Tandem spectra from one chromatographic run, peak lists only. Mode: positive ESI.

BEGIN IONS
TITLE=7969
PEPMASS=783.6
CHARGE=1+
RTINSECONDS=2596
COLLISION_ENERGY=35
526.3 100
496.2 83
497.0 63
527.5 29
652.6 28
478.2 25
723.3 25
497.7 23
600.5 22
724.5 21
END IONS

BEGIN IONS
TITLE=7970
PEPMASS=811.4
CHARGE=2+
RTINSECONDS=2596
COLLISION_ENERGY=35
736.6 100
680.4 41
679.7 32
666.1 20
1164.5 17
722.6 16
788.0 15
737.4 14
1165.5 13
1221.4 9
END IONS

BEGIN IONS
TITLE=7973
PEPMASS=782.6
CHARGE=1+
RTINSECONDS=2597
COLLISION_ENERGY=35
526.4 100
478.3 83
496.3 38
722.5 29
640.4 28
432.1 22
723.3 22
599.4 19
641.4 19
651.9 16
END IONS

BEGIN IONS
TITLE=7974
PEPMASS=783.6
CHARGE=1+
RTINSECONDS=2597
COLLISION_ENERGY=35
526.4 100
527.6 52
496.3 48
478.3 36
708.8 30
479.2 10
755.6 10
497.2 9
723.1 8
544.6 8
END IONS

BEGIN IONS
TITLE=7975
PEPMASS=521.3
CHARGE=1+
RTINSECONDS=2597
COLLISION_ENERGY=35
503.3 100
502.3 56
184.1 45
185.2 7
345.1 3
END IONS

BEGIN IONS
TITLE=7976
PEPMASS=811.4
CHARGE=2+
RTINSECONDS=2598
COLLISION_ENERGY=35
736.5 100
680.0 69
1164.4 21
722.6 19
1165.5 16
666.5 15
737.4 14
665.8 13
788.5 13
1221.4 11
END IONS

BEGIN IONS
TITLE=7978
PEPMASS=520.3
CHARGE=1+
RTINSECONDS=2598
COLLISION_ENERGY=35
502.3 100
184.2 36
END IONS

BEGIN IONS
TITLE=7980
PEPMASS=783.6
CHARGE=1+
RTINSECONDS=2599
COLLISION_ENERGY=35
496.4 100
527.4 48
723.5 40
526.4 35
478.4 30
497.3 24
733.2 22
652.2 17
724.4 15
709.1 12
END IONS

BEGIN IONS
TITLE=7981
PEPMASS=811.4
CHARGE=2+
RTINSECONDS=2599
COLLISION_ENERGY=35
736.6 100
680.1 69
722.7 20
737.5 19
1164.5 18
1165.5 17
666.5 14
681.0 13
788.6 11
665.8 11
END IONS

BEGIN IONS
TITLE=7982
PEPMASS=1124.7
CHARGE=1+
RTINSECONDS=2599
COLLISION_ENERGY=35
1066.5 100
1065.5 71
1106.6 26
1105.5 16
995.5 8
994.6 7
1038.6 6
1067.5 5
1096.5 4
1037.6 4
END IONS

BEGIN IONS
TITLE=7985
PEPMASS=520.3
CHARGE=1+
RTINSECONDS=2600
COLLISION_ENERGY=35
502.4 100
184.2 35
END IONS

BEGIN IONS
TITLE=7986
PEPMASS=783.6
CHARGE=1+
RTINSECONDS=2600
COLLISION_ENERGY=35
478.3 100
496.4 74
526.4 67
527.4 53
723.4 30
599.5 27
479.4 25
765.8 24
544.2 19
640.6 19
END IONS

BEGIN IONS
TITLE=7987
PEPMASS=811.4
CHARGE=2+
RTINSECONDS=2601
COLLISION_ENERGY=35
736.6 100
680.5 53
679.7 35
737.5 25
666.1 23
1164.4 21
722.6 20
788.1 18
1165.5 15
1221.5 13
END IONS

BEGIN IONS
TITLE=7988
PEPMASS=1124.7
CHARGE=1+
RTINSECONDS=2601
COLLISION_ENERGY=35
1066.6 100
1065.6 46
1106.6 25
1105.7 11
995.5 7
1067.5 6
1038.5 5
1096.6 4
864.4 4
994.5 3
END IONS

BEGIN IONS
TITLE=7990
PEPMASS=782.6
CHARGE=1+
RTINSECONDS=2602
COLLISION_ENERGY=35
526.3 100
478.4 60
496.3 59
722.5 24
598.5 23
559.3 22
605.8 21
723.4 16
651.4 12
641.6 11
END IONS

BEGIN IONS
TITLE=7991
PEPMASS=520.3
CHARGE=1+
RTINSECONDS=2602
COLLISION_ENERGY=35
502.3 100
184.1 36
END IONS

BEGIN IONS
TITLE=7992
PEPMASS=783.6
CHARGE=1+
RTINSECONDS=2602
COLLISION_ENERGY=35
496.3 100
478.3 92
526.2 72
723.4 27
641.3 22
527.2 18
558.7 17
599.3 14
523.2 12
735.1 12
END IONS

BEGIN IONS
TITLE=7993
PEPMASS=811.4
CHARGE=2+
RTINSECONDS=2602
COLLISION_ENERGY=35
737.0 100
680.0 82
736.3 47
1165.4 22
666.5 19
1164.5 19
788.2 18
680.9 16
723.0 14
665.8 13
END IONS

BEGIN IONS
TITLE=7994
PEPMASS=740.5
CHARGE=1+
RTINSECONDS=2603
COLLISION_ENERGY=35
599.4 100
END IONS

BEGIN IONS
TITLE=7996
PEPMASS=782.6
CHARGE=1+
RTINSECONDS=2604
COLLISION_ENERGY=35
526.2 100
478.4 79
641.4 71
496.2 69
708.2 58
764.2 48
723.0 30
698.0 29
640.4 28
599.5 27
END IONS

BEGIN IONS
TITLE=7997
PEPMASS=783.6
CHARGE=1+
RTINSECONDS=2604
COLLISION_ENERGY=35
496.3 100
526.3 97
523.3 52
478.4 51
497.5 34
544.0 34
527.3 31
642.5 24
479.4 21
708.2 19
END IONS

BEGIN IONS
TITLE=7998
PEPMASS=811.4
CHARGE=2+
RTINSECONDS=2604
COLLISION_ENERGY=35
736.6 100
680.1 68
666.0 21
722.7 20
1164.5 18
737.5 17
680.9 17
1165.5 15
788.5 14
1222.5 11
END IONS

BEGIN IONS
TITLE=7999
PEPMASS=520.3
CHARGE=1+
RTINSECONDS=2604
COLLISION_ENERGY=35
502.3 100
184.1 40
END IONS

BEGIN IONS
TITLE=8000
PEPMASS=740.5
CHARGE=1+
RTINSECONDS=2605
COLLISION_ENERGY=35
599.4 100
END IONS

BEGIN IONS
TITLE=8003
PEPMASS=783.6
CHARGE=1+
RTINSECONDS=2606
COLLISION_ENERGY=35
526.3 100
497.2 45
478.1 40
527.3 37
496.1 34
641.3 31
479.3 25
723.3 24
700.7 19
541.8 13
END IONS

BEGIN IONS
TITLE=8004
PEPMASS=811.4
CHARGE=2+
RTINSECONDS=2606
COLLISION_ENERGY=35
736.5 100
680.1 70
1164.5 20
737.5 18
666.5 16
723.0 14
1165.5 14
788.1 14
681.0 13
665.8 10
END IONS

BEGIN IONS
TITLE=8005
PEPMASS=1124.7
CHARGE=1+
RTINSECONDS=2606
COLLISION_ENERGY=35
1065.5 100
1066.6 84
1105.5 22
1106.5 22
994.5 9
995.6 7
1037.6 5
1038.6 5
863.5 4
1067.6 4
END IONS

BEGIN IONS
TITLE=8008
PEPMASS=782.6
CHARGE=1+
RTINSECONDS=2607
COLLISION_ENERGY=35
496.5 100
478.2 94
526.4 44
723.3 37
756.4 32
598.5 29
360.6 23
651.2 21
539.0 18
640.5 15
END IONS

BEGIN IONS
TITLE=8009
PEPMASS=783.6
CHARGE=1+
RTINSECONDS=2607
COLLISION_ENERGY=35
497.4 100
685.5 62
478.2 57
526.3 52
496.2 50
600.5 39
642.5 36
620.4 27
723.3 25
694.2 24
END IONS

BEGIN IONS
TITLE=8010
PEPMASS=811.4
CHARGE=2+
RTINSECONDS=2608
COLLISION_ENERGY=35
737.0 100
680.1 99
736.2 71
666.1 35
1164.4 25
788.1 24
1165.5 22
680.9 20
723.1 16
1222.4 15
END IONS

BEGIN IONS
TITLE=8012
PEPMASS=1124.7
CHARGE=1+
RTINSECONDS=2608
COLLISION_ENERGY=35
1066.6 100
1065.6 34
1106.6 29
1067.6 7
995.6 7
1105.7 6
1038.5 6
864.5 4
1096.6 3
1107.7 3
END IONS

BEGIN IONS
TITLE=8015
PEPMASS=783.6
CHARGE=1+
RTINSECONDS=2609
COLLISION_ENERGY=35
527.3 100
526.2 96
478.9 72
685.5 41
496.3 37
497.4 27
544.7 14
307.2 13
356.6 11
231.3 11
END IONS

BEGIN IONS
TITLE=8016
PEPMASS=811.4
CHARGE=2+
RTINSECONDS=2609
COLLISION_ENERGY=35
736.6 100
680.1 70
722.6 18
1164.5 17
1165.5 15
666.5 14
737.4 14
1221.5 10
665.8 10
680.9 10
END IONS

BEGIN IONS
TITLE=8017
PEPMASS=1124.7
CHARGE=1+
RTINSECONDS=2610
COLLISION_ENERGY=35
1066.5 100
1065.6 52
1106.6 29
1105.5 12
995.5 9
1067.5 7
1038.6 5
994.5 5
1096.6 4
864.6 3
END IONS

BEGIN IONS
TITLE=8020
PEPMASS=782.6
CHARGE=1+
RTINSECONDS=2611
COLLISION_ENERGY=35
722.7 100
640.3 86
526.2 78
478.2 69
723.7 40
496.4 31
702.7 23
651.8 22
689.6 19
362.7 17
END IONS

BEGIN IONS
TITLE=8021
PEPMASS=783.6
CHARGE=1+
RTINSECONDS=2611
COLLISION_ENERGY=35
479.4 100
527.4 70
497.4 57
496.4 40
638.4 38
526.2 33
478.4 32
600.4 26
723.7 26
724.4 21
END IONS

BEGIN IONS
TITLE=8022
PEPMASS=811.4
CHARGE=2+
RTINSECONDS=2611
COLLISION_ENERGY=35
736.6 100
680.5 45
679.8 42
666.1 22
722.6 21
1164.5 21
788.1 20
737.4 15
1165.5 14
1221.4 10
END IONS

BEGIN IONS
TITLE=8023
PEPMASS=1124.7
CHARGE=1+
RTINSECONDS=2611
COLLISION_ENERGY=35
1065.6 100
1066.6 90
1105.6 24
1106.6 23
994.6 9
995.6 7
1037.6 6
1038.6 5
1095.6 4
1067.5 4
END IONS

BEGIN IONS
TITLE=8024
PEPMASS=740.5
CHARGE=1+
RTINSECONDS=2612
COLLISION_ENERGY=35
599.4 100
END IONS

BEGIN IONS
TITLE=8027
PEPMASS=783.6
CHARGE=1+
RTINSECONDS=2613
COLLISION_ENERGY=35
526.2 100
478.2 47
496.1 31
723.3 29
765.4 28
527.2 27
479.4 27
518.2 24
497.3 24
726.6 17
END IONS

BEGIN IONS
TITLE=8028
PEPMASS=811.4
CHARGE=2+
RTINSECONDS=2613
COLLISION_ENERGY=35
736.5 100
680.0 74
666.0 23
722.6 20
1164.4 20
737.4 16
788.1 15
1165.5 15
681.0 14
1221.5 12
END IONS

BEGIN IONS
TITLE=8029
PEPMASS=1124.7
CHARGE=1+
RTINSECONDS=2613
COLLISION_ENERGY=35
1066.5 100
1065.5 70
1106.5 25
1105.5 15
995.5 9
994.5 7
1038.6 6
1067.5 5
1037.5 4
1096.5 4
END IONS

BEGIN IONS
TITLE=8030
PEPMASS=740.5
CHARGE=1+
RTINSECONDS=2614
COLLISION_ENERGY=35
599.4 100
END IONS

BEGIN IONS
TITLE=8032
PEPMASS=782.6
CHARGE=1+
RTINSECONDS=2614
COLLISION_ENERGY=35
640.4 100
526.4 98
496.3 94
599.4 67
765.7 60
641.7 60
258.0 59
419.5 59
478.5 48
707.6 42
END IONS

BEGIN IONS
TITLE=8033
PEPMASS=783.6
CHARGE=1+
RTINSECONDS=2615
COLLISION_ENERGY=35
496.4 100
526.1 96
478.3 82
526.8 64
723.1 27
724.1 27
642.5 23
269.4 22
544.4 18
497.3 16
END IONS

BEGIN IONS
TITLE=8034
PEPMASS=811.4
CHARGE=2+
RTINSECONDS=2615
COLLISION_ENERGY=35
736.6 100
680.1 72
737.4 24
666.1 21
1164.5 18
1165.4 18
788.1 18
722.7 17
681.0 13
1222.5 11
END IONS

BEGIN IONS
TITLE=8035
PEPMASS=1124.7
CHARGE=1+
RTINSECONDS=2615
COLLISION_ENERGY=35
1066.6 100
1106.6 26
1065.6 25
995.6 8
1067.6 7
1105.8 6
1038.6 5
1096.6 4
864.4 4
949.5 3
END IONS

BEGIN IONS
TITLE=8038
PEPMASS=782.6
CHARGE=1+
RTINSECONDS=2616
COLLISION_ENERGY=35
699.6 100
526.4 95
640.4 70
496.4 68
722.5 44
763.5 42
478.5 39
723.5 34
331.3 25
475.4 24
END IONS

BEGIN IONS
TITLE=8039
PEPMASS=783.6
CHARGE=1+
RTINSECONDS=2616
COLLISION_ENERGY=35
496.4 100
526.2 93
478.4 65
497.7 50
724.6 42
479.4 32
527.2 31
663.8 19
723.5 18
691.0 16
END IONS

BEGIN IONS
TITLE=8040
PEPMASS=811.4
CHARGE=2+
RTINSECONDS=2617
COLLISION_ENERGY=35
736.9 100
680.4 83
736.2 82
679.8 50
666.1 44
1164.4 30
722.6 30
1165.5 24
1221.5 16
788.5 15
END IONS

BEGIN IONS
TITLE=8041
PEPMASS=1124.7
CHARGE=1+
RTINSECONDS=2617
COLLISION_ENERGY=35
1066.6 100
1065.6 34
1106.6 28
1105.6 8
995.6 7
1038.5 7
1067.6 5
994.6 4
864.5 4
1096.7 3
END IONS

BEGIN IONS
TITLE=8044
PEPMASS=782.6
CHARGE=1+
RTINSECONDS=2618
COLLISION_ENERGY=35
707.7 100
641.6 70
526.4 67
723.3 60
478.3 49
544.4 43
313.3 31
722.2 29
496.3 23
583.2 20
END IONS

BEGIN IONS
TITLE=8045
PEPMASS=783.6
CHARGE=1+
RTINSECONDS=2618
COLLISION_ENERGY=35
478.3 100
479.2 69
496.5 66
497.2 66
708.4 61
527.5 59
642.4 57
765.2 52
526.2 49
723.2 44
END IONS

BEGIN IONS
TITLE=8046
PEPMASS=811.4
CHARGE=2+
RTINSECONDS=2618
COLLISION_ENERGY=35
736.6 100
680.0 66
1164.5 18
788.1 18
737.6 17
666.4 15
723.0 14
680.8 12
665.8 12
1165.4 12
END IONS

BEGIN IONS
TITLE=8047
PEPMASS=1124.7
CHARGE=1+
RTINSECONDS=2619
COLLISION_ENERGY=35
1066.5 100
1065.5 45
1106.6 25
1105.7 12
995.6 8
1067.6 7
1038.5 6
994.6 4
864.5 3
1096.6 3
END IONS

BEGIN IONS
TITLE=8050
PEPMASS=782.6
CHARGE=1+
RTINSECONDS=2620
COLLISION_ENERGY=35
526.3 100
722.5 64
478.3 40
496.4 33
640.3 28
299.1 21
599.2 13
583.0 12
544.4 12
723.3 11
END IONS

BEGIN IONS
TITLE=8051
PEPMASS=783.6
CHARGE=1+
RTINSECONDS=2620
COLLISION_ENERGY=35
526.2 100
478.4 56
496.4 50
527.2 31
723.4 25
641.5 19
599.6 19
497.3 18
724.4 10
499.2 8
END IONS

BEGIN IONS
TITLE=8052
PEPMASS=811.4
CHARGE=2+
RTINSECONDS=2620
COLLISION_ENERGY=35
736.6 100
680.3 39
679.7 33
1164.5 21
722.6 18
737.5 18
666.5 18
1165.5 16
788.5 15
665.8 13
END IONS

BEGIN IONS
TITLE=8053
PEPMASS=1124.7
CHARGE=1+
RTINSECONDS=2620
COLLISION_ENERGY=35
1066.6 100
1065.5 85
1106.5 27
1105.5 20
994.5 8
995.5 8
1038.5 5
1067.6 5
1037.6 5
863.4 5
END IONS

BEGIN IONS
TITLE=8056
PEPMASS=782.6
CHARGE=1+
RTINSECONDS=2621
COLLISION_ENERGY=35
640.6 100
526.4 75
641.6 56
478.4 50
496.8 49
722.7 30
651.3 22
313.4 16
419.1 15
500.2 13
END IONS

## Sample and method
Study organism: Spinacia oleracea
MS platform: LTQ-FT (Thermo Fisher Scientific)
Sample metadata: tissue: leaf; organism: Spinacia oleracea; treatment: UV cut film
